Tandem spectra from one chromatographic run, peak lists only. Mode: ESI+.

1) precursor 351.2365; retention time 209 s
   ProductMz          int
     349.193          100
     333.203           24
     322.176           27
     261.064           28
     258.094           25
     239.142           23
     226.118           26
     214.113           23
     197.079           24
     195.106           22
     193.086           39
     191.134           24
     181.133           42
     173.100           27
     171.065           53
     170.059           39
     162.107           22
     158.118           26
     154.121           25
     151.084           25
     139.039           41
     127.077           24
     121.085           22
     121.046           23
     120.085           23
     105.068           25
      96.077           22
      95.086           23

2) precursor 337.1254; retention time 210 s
   ProductMz          int
     335.181          100
     327.120           18
     298.193           19
     295.049           18
     271.128           20
     264.166           33
     251.092           24
     247.088           18
     243.107           21
     225.147           17
     193.055           20
     183.027           17
     180.112           18
     177.136           20
     177.096           17
     176.070           28
     175.070           17
     173.079           19
     149.137           19
     147.071           19
     142.055           19
     141.123           17
     131.072           26
     129.074           20
     121.089           18
     111.053           19
     109.005           19
     107.087           19

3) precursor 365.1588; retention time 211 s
   ProductMz          int
     363.218           60
     363.176          100
     331.710           47
     282.133           44
     276.176           45
     268.134           49
     263.172           42
     263.140           51
     261.127           40
     250.157           47
     241.142           40
     240.121           40
     233.124           44
     231.166           42
     212.087           49
     211.150           51
     195.099           45
     193.060           42
     191.148           45
     191.079           47
     191.030           49
     167.071           75
     164.078           45
     151.074           49
     141.113           53
     137.055           40
     107.048           45
     104.999           47

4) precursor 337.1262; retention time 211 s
   ProductMz          int
     335.182          100
     335.147           78
     333.175           26
     319.198           28
     296.091           26
     295.042           26
     291.107           30
     285.182           29
     275.123           34
     239.105           26
     230.061           29
     222.079           29
     220.104           29
     217.114           26
     209.125           28
     192.936           26
     180.056           32
     176.066           38
     163.109           26
     161.096           26
     160.073           31
     157.101           30
     139.076           26
     133.066           28
     129.071           31
     128.059           26
     110.073           30
     107.061           25

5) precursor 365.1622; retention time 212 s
   ProductMz          int
     363.255           80
     363.210           50
     363.175           89
     349.224           46
     347.231           59
     327.243           44
     326.235           48
     313.111           44
     291.158           50
     282.113           50
     279.152           48
     277.145           57
     277.076           48
     257.781           50
     223.093           83
     205.134           54
     195.120           54
     191.103           43
     187.106           48
     183.100          100
     176.047           43
     169.126           43
     165.098           43
     164.078           43
     132.082           48
     125.095           85
     108.059           43
      99.082           46

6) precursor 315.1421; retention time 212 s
   ProductMz          int
     313.194           12
     301.073           10
     299.155           12
     295.134           11
     282.176            8
     279.045           12
     277.119           12
     260.097            9
     257.120            8
     218.079            8
     197.048            8
     194.053            8
     188.117            8
     185.037           24
     170.992            7
     169.087           15
     164.032            7
     150.063            9
     149.060          100
     133.048            9
     128.106            7
     128.057            8
     123.047           10
     116.071            9
     107.048           11
     106.037            8
     105.033           28
      98.975           12

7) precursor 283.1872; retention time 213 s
   ProductMz          int
     281.141            4
     265.166            3
     264.189            4
     253.163            3
     241.052            4
     212.078            4
     211.077            5
     207.138            4
     193.124            4
     190.131            6
     189.128           20
     187.112            3
     185.809            4
     182.092            3
     173.124            3
     173.003            4
     172.133            3
     163.122            5
     147.079           10
     133.068           12
     127.058            3
     121.064            6
     115.081            3
     108.052           10
     107.049          100
     105.070            4
      99.045            4
      92.007            4

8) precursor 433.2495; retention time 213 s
   ProductMz          int
     401.214           10
     401.181           13
     379.195           14
     362.181           15
     361.178           41
     360.207            9
     350.183           10
     349.179           15
     308.172           29
     307.169          100
     305.156           11
     297.183            9
     283.179           10
     233.080           28
     213.123           11
     201.122           13
     189.130           12
     187.113           21
     173.095           10
     159.079           11
     155.059            9
     145.066           13
     144.055            9
     131.048           15
     128.059           11
     115.059           13
     109.078            9
     107.049           49

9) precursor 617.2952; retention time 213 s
   ProductMz          int
     615.340           60
     574.613           66
     565.820           57
     563.816           66
     533.844           57
     489.257           55
     488.808           55
     473.166           55
     468.154           68
     441.146           81
     391.230           53
     385.259           55
     365.232           53
     365.154           85
     349.198           53
     340.073           57
     317.167           96
     313.080           68
     302.936           55
     271.157           53
     267.161           64
     265.140           53
     242.301           53
     211.124           55
     195.099           60
     194.131          100
     146.065           53
     141.090           57

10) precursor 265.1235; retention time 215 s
   ProductMz          int
     263.128           14
     249.045           10
     235.096           31
     231.134           15
     223.092           13
     219.097           10
     218.090           17
     217.087           31
     216.111           12
     206.089           26
     205.152           10
     205.087           63
     203.065           19
     190.063           55
     174.061           16
     173.060          100
     160.051           18
     159.081           14
     155.059           13
     149.094           12
     145.064           32
     135.116           19
     132.060           10
     128.063           14
     117.069           13
     116.058           14
     115.053           22
     110.974           15

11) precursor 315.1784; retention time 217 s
   ProductMz          int
     298.189           10
     289.150            8
     278.120            8
     277.165            9
     277.128            8
     247.114            7
     245.123            8
     241.114            7
     239.056            8
     212.078            7
     209.121            9
     195.083            8
     191.105           13
     177.083           10
     161.099            8
     159.092            8
     151.110            7
     151.071            8
     151.040            7
     150.064           12
     149.060          100
     137.092            8
     134.068           12
     133.065           38
     130.061            7
     107.049           50
     105.067           11
     105.034           27

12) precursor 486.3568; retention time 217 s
   ProductMz          int
     484.258            9
     471.313            9
     470.307           13
     469.301           48
     435.246           10
     383.661            8
     369.138            9
     367.228           11
     292.143            8
     280.179           10
     279.179           14
     269.043            8
     262.117            8
     254.117            8
     235.151            9
     233.076            8
     225.108            7
     191.128           25
     177.111           12
     173.117           42
     167.107            7
     153.087            9
     148.107            8
     147.101          100
     133.085            9
     129.091           52
     127.078           11
     103.076           37

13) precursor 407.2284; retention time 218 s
   ProductMz          int
     405.245          100
     389.238           16
     373.181           15
     350.184           26
     341.211           15
     307.145           17
     304.138           17
     303.125           16
     290.162           17
     289.146           15
     252.152           15
     251.122           27
     241.093           17
     239.090           16
     225.097           18
     223.097           15
     220.095           15
     215.095           19
     205.134           15
     198.102           15
     193.080           17
     189.111           19
     185.113           21
     181.088           15
     161.129           15
     153.055           15
     149.060           25
     123.082           15

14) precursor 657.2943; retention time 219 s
   ProductMz          int
     560.954            8
     486.273            8
     409.234            8
     358.182            8
     344.103           18
     343.101           55
     339.163            9
     325.005            8
     321.150           20
     305.183           12
     297.148           10
     283.083           12
     278.159           13
     237.071            9
     212.139           10
     209.144           12
     199.059           16
     182.053           15
     181.050          100
     169.083            9
     158.067           13
     157.094            9
     155.069           11
     153.053           10
     149.059           10
     140.051           10
     138.086            8
     107.053           15

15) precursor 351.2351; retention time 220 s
   ProductMz          int
     349.200          100
     349.160           92
     335.192           29
     325.195           25
     315.203           26
     282.090           30
     274.082           26
     261.137           29
     261.105           26
     260.120           26
     260.094           25
     233.147           26
     233.069           27
     227.121           27
     223.088           25
     191.147           33
     189.122           31
     187.120           26
     183.104           30
     182.103           27
     179.137           27
     175.110           25
     165.996           26
     163.152           25
     157.089           26
     149.145           25
     139.094           25
     139.078           54

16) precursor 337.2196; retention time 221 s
   ProductMz          int
     335.684           33
     335.180          100
     321.155           35
     298.169           35
     251.102           35
     234.099           35
     229.085           38
     226.103           39
     223.080           35
     222.073          100
     210.096           35
     195.096           74
     185.059           38
     177.075           32
     168.067           47
     165.122           33
     165.024           36
     161.099           47
     157.108           39
     157.058           41
     153.094           35
     150.100           32
     137.057           35
     125.097           41
     114.070           33
     107.087           42
     105.068           33
     105.033           36

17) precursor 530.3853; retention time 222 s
   ProductMz          int
     527.284           45
     513.331           49
     425.997           53
     395.209           51
     383.653           55
     337.209           53
     321.142           45
     317.145           45
     295.155           55
     294.189           51
     289.106           47
     277.146           49
     273.127           47
     267.161           59
     227.166           51
     217.090          100
     213.134           51
     212.142           53
     212.084           55
     189.075           57
     189.037           45
     149.949           45
     147.099           82
     133.063           55
     130.042           53
     117.090           47
     103.074           78
      93.071           47

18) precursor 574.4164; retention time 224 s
   ProductMz          int
     558.358           28
     557.346           56
     554.315           24
     487.104           24
     484.255           29
     454.191           24
     412.225           30
     365.134           60
     338.116           35
     337.103           36
     327.210           23
     279.152           23
     239.124           24
     236.200           24
     235.156           27
     227.016           24
     226.008           24
     219.052           26
     217.161           23
     211.086           24
     202.124           23
     163.114           26
     147.100          100
     147.078           26
     133.087           75
     132.112           23
     129.092           51
     103.077           38

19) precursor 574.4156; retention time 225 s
   ProductMz          int
     557.344           39
     487.349           17
     429.241           17
     419.200           17
     401.232           18
     366.140           34
     365.137          100
     337.680           19
     337.105           36
     335.186           18
     314.154           17
     299.157           20
     293.175           22
     262.115           17
     261.187           18
     253.198           17
     233.079           20
     221.138           20
     173.116           29
     163.071           27
     161.096           18
     159.043           19
     147.098           31
     129.091           22
     127.107           17
     105.068           27
     103.075           46
      91.052           17

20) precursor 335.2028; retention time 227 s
   ProductMz          int
     333.165           65
     333.095           50
     319.939           32
     319.224           30
     297.681           29
     297.205           29
     277.145           43
     274.142           37
     222.082           41
     212.139           33
     209.123           28
     208.107           32
     207.141           33
     197.128           44
     195.085           28
     191.019           29
     185.118           28
     182.103           29
     181.117           32
     176.071           41
     150.064           78
     149.059          100
     129.090           29
     123.042           34
     117.065           30
     109.105           29
     106.036           28
     105.031           30

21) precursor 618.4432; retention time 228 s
   ProductMz          int
     601.372           87
     580.342           36
     552.533           54
     520.046           39
     518.234           36
     499.557           41
     486.792           42
     462.240           42
     456.763           38
     455.294           36
     401.168           42
     394.241           51
     391.832           42
     391.124           36
     362.184           38
     337.111           48
     335.190           68
     331.225           42
     323.856           41
     323.205           36
     294.162           43
     290.148           39
     273.155           61
     181.106           36
     164.088           36
     147.102          100
     110.073           39
     103.076           36

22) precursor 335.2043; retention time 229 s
   ProductMz          int
     333.205           70
     333.168          100
     331.124           49
     320.060           56
     317.178           51
     313.136           51
     293.214           49
     290.168           49
     287.199           56
     278.093           49
     246.070           53
     237.997           49
     237.139           56
     234.114           49
     230.127           47
     210.097           53
     206.127           49
     204.068           53
     193.074           63
     183.103           56
     176.073           51
     168.085           51
     165.175           72
     155.067           60
     150.066           53
     149.057           91
     137.062           60
     130.067           47

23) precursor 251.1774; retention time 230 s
   ProductMz          int
     249.146          100
     249.103           23
     234.141           37
     233.147           32
     233.120           41
     203.143           57
     199.015           43
     197.126           45
     189.077           46
     167.069           36
     166.122           34
     151.074           64
     149.096           41
     134.105           45
     123.047           41
     122.063           41
     106.041           36
     105.027           43

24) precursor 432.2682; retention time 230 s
   ProductMz          int
     415.180           29
     414.230           92
     413.152           80
     359.109           51
     343.139           26
     341.096           27
     319.130           28
     311.219           29
     304.120           98
     293.211           61
     291.196           50
     287.047           26
     281.136           28
     269.042           29
     263.144           27
     245.141           31
     239.125          100
     239.100           42
     239.093           52
     237.113           30
     236.087           28
     207.138           25
     189.147           28
     189.125           25
     177.089           47
     155.103           29
     105.033           54
      99.042           28

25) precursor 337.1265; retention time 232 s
   ProductMz          int
     335.187          100
     320.227           26
     319.238           26
     319.167           29
     299.898           27
     297.064           35
     277.136           26
     258.167           26
     254.006           29
     248.171           26
     243.094           26
     223.067           29
     216.090           30
     210.065           27
     207.144           31
     205.964           31
     197.130           29
     193.091           30
     192.131           25
     191.104           51
     191.010           32
     189.125           25
     177.128           26
     177.020           30
     145.059           27
     125.095           26
     117.017           25
     105.033           26

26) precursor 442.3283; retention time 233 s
   ProductMz          int
     440.307           11
     423.235           11
     380.125           12
     325.135           11
     324.210           10
     279.099           10
     265.170           11
     261.117           11
     249.108           11
     239.161           11
     239.106           10
     233.069           13
     218.138           11
     191.127           24
     175.136           12
     161.126           11
     159.081           10
     158.110           11
     151.072           11
     147.102          100
     143.105           11
     134.103           11
     117.092           10
     110.069           10
     109.063           11
     107.087           11
     104.082           21
     103.075           52

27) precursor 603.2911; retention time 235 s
   ProductMz          int
     601.362           15
     588.273            8
     587.872            8
     566.302            8
     518.320            8
     483.674            8
     474.491            8
     458.469            9
     387.138           10
     376.880            9
     366.138           13
     365.134          100
     365.012            8
     354.112            8
     351.204            8
     337.100           11
     316.183            8
     310.664            8
     308.167            8
     261.110           27
     259.152            9
     257.137            8
     221.136            8
     212.038            8
     194.769            8
     147.119            8
     135.044            8
     123.083            8

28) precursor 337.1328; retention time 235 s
   ProductMz          int
     335.182          100
     313.080           18
     303.155           18
     301.142           33
     287.165           20
     279.052           17
     267.044           21
     266.022           17
     253.091           21
     247.147           17
     238.080           17
     235.064           21
     232.125           17
     226.103           24
     222.120           23
     214.069           21
     208.265           20
     189.053           21
     183.119           20
     180.067           41
     162.170           21
     160.993           18
     129.094           20
     129.076           18
     127.117           20
     123.080           18
     105.073           20
     105.033           19

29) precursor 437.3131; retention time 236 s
   ProductMz          int
     435.242          100
     435.169           55
     429.670           27
     397.188           22
     393.176           25
     387.194           22
     365.187           24
     355.210           23
     347.153           20
     315.201           25
     312.229           20
     301.108           27
     283.099           21
     275.117           20
     267.142           20
     263.137           22
     232.177           22
     229.115           22
     227.125           36
     218.106           20
     207.098           20
     204.969           22
     197.001           26
     191.093           24
     155.111           21
     123.082           22
     109.090           20
     105.031           20

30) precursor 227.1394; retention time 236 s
   ProductMz          int
     213.128           23
     210.146           22
     209.121           23
     208.210           20
     195.038           21
     191.155           30
     191.110           21
     187.074           20
     186.004           21
     184.991           20
     181.128           25
     169.121           24
     163.935           25
     161.139           24
     154.070           21
     153.090           23
     151.108           35
     150.062           47
     149.135           25
     149.058          100
     145.930           29
     127.112           26
     112.087           23
     109.063           47
     108.088           22
     105.035           42
      97.060           20
      91.052           23

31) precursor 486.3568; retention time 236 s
   ProductMz          int
     484.297           17
     439.298           16
     367.238           16
     329.163           15
     323.206           25
     313.210           15
     310.118           15
     295.189           14
     267.213           15
     261.150           14
     253.168           15
     245.142           14
     227.128           13
     221.132           13
     192.131           19
     191.128           21
     186.096           13
     177.109           28
     171.120           18
     163.025           13
     157.084           20
     149.099           13
     147.101          100
     121.997           16
     118.046           16
     117.089           35
     111.083           18
     103.077           79

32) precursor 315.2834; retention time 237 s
   ProductMz          int
     313.161            7
     299.186            4
     288.126            4
     276.960            3
     256.200            4
     254.164            4
     245.154            4
     235.159            3
     220.122            3
     219.117            3
     215.048            3
     213.205           19
     212.200          100
     212.087            3
     205.092            3
     197.121            4
     197.020            3
     193.096            4
     189.112            3
     171.105            3
     149.059           44
     141.000            3
     129.074            3
     112.028            3
     109.101            3
     105.036           24
     102.047            3
      91.056            3

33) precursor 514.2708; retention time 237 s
   ProductMz          int
     512.271            6
     499.221            8
     498.213           21
     497.213          100
     463.281            7
     435.176           16
     393.696            6
     391.152           31
     346.158            6
     323.166           14
     313.076            6
     295.138            6
     282.113            6
     281.113           37
     262.138            6
     261.136           10
     258.148            5
     239.081            5
     219.078           26
     218.110            5
     217.107           24
     203.106            6
     175.048            7
     173.084            9
     173.050            5
     155.071           19
     128.064            6
     111.043           20

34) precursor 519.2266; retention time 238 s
   ProductMz          int
     517.285           14
     499.344           16
     498.499           20
     483.188           14
     480.495           15
     476.216           14
     426.322           17
     401.682           14
     400.691           42
     400.183          100
     397.176           14
     347.132           15
     323.081           24
     311.260           14
     301.104           18
     299.090           14
     283.085           14
     281.175           23
     261.107           21
     225.053           16
     221.126           14
     219.020           14
     216.137           15
     177.054           20
     156.031           16
     140.986           15
     131.047           14
     105.034           21

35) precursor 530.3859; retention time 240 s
   ProductMz          int
     516.185           19
     513.330           20
     445.286           19
     440.182           22
     408.168           21
     391.990           22
     355.131           17
     337.203           17
     335.196           17
     290.150           17
     285.177           17
     279.145           17
     261.103           29
     259.101           17
     258.103           18
     233.123           22
     215.118           20
     212.168           19
     175.131           19
     167.148           20
     151.953           20
     150.117           18
     148.078           22
     147.101          100
     133.069           20
     129.094           17
     103.075           67
      99.041           21

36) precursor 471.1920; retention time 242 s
   ProductMz          int
     469.304           14
     469.226           23
     435.705           14
     392.660           15
     335.247           15
     317.212           15
     315.198           17
     303.102           14
     261.111          100
     255.141           16
     254.063           17
     249.140           14
     247.995           15
     236.084           17
     234.083           14
     233.076           27
     226.077           16
     221.058           14
     211.130           14
     209.058           17
     199.150           15
     194.076           16
     171.115           15
     153.102           17
     133.099           15
     128.046           19
     109.103           15
     109.068           13

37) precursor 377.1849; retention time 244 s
   ProductMz          int
     375.189            3
     362.127            3
     358.192            4
     341.266            3
     313.098            3
     296.092            4
     295.202            3
     295.083           12
     293.092            3
     278.077            3
     277.074            8
     260.093            2
     259.102           10
     258.100          100
     257.965            2
     255.116            2
     213.113            3
     197.082            7
     197.010            3
     179.000            5
     175.154            2
     173.048            3
     160.987           10
     159.099            2
     157.085            2
     139.043            3
     107.087            3
     105.032            6

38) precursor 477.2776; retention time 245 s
   ProductMz          int
     460.256            5
     443.264            7
     423.297            4
     409.173            4
     356.170            4
     351.185            4
     340.683            4
     330.130            4
     317.181            5
     289.166            4
     281.199            4
     264.125            4
     262.123            4
     261.111           18
     245.138            6
     240.128           11
     239.129          100
     227.128            5
     179.100            4
     164.080           16
     163.076           89
     145.959            5
     125.004            5
     117.091           20
     109.103            4
     106.038            8
     105.034           44
      95.086            4

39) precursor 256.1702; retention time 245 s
   ProductMz          int
     245.092            2
     239.130            6
     237.148            2
     206.086            4
     197.082            4
     197.011            4
     179.000            4
     164.080           10
     163.075          100
     123.043            4
     117.091           11
     106.036            3
     105.034           20

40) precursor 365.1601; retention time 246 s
   ProductMz          int
     363.210          100
     362.222           69
     349.247           66
     347.172           60
     329.217           60
     327.232           77
     311.071           66
     304.787           74
     304.135           66
     301.098           71
     249.146           60
     239.173           74
     235.046           63
     219.155           69
     211.086           71
     209.117           60
     193.116           69
     158.097           69
     158.052           71
     157.049           74
     153.050           74
     152.063           66
     143.105           69
     127.004           66
     121.070           74
     117.013           63
     109.063           57
      98.954           63

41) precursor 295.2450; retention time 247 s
   ProductMz          int
     278.221           39
     277.216          100
     259.207           17
     249.220           17
     234.023           11
     231.210           19
     202.104           11
     189.111           22
     181.122           20
     171.104           25
     165.128           13
     161.131           14
     159.117           15
     155.101           14
     151.111           43
     147.113           14
     137.094           24
     135.116           21
     133.100           17
     131.085           18
     125.094           17
     123.116           17
     121.103           14
     113.095           11
     111.080           18
     109.100           25
     105.073           19
      95.085           16

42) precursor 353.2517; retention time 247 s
   ProductMz          int
     351.215           57
     351.180           15
     336.237            9
     322.115           35
     320.198            9
     301.111           10
     300.105           16
     291.111            9
     291.076           21
     289.113          100
     281.142            9
     278.113            9
     275.107            9
     272.879            9
     267.092            9
     245.085           17
     236.082           23
     185.121            9
     178.098            9
     173.125            8
     163.029           10
     156.071            9
     155.071            9
     145.020            9
     127.071            9
     119.002           14
     117.088           10
     100.989           11

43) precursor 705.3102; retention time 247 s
   ProductMz          int
     612.077           12
     601.146           12
     572.337           12
     569.116           11
     532.067           11
     527.310           13
     496.292           11
     365.135           25
     362.706           10
     361.116           11
     357.205           13
     328.672           11
     299.076           12
     273.065           83
     263.156           13
     255.053           38
     253.061           13
     252.086           12
     251.079          100
     239.130           11
     207.053           14
     181.109           11
     157.098           18
     149.095           15
     145.018           33
     129.069           12
     120.093           17
      95.085           17

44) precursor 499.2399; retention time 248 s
   ProductMz          int
     497.344            2
     497.237            4
     497.207            2
     482.750            2
     482.293            4
     479.231            3
     471.252            2
     462.339            3
     446.291            3
     445.301            3
     418.207            2
     384.238            2
     378.108            3
     362.672            2
     291.195            2
     280.166            4
     264.112            2
     262.114           17
     261.109          100
     260.094            5
     259.094           17
     238.147            2
     213.145            3
     206.847            3
     163.076            3
     160.088            2
     133.086            2
     114.089            2

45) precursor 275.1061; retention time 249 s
   ProductMz          int
     270.156           64
     259.767           81
     259.204           58
     257.192           58
     253.056           61
     251.083           58
     237.166           69
     235.079           81
     214.124           58
     210.140           67
     198.015           61
     197.990           72
     189.127           61
     177.131           61
     175.141           64
     173.128           64
     166.024           61
     165.093           58
     163.115          100
     161.126           61
     160.988           94
     152.092           67
     147.118           69
     111.081           58
     108.050           56
     106.035           64
      95.086           64
      93.069           56

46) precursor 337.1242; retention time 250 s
   ProductMz          int
     335.217          100
     335.179           38
     319.180           22
     317.199           42
     317.096           24
     306.097           22
     300.167           23
     298.144           22
     295.023           22
     285.211           26
     277.177           37
     267.155           22
     244.986           24
     237.978           23
     231.142           22
     213.107           22
     207.064           22
     194.048           24
     182.995           27
     167.038           29
     157.118           23
     151.062           26
     149.004           24
     147.100           21
     129.110           24
     129.051           32
     121.039           22
      95.063           22

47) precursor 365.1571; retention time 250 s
   ProductMz          int
     363.212           58
     363.172          100
     333.195           89
     327.127           62
     312.232           47
     306.170           47
     305.172           56
     302.099           49
     293.209           49
     261.108           51
     244.103           47
     244.075           49
     243.966           53
     241.080           58
     221.108           60
     217.105           56
     209.083           67
     185.110           47
     179.142           49
     175.110           56
     167.102           53
     166.052           58
     151.077           49
     143.067           53
     134.107           71
     122.102           53
     111.081           51
     105.035           87

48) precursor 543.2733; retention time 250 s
   ProductMz          int
     541.301           68
     507.489          100
     507.295           76
     498.490           61
     472.332           61
     471.360           61
     440.106           68
     393.483           74
     371.253           63
     361.219           71
     298.196           63
     284.194           66
     263.169           63
     261.163           63
     217.182           61
     211.080           61
     209.152           61
     197.140           68
     193.168           74
     187.068           68
     177.118           68
     155.105           79
     148.093           68
     147.032           82
     145.100           66
     137.013           61
     123.078           58
     111.041           68

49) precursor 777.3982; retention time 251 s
   ProductMz          int
     768.764           68
     761.476           85
     757.908           70
     754.868           64
     689.292           81
     601.375           66
     561.340           62
     557.883           62
     544.245          100
     543.248           70
     524.886           64
     524.322           81
     492.295           64
     473.198           85
     449.251           74
     435.253           66
     425.279           85
     414.252           66
     385.135           62
     359.887           64
     338.704           68
     267.164           85
     211.153           70
     157.103           62
     139.076           89
     131.083           70
     117.066           70
      91.052           68

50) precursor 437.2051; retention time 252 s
   ProductMz          int
     435.270           45
     434.209            7
     381.172            7
     378.207            7
     378.157           24
     377.158          100
     319.161            8
     317.134           19
     314.150            8
     294.141           10
     293.129           13
     269.134            6
     261.163            7
     239.170            9
     235.133           15
     227.088            6
     226.085           15
     209.086            7
     191.069            7
     169.128            7
     151.987            7
     147.079            7
     135.081            6
     133.103            6
     131.085            8
     125.097            6
     119.081           10
     105.071           10

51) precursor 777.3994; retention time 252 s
   ProductMz          int
     661.382           51
     618.800           51
     614.051           62
     598.701           51
     596.155           55
     595.592           57
     576.597           57
     556.315           51
     551.528           55
     533.711           72
     515.305           53
     492.300           58
     437.182           57
     433.259           64
     417.146           55
     408.236           53
     372.177           51
     357.071           57
     349.217           55
     297.190           60
     296.143           60
     275.147           55
     271.164           51
     185.127           51
     143.085          100
     139.066           53
     131.082           79
     120.078           55

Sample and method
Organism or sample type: Homo sapiens
MS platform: maXis
Study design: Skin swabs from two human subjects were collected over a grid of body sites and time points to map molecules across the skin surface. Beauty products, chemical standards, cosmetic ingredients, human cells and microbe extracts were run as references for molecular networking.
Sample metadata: material: skin swab
Dataset: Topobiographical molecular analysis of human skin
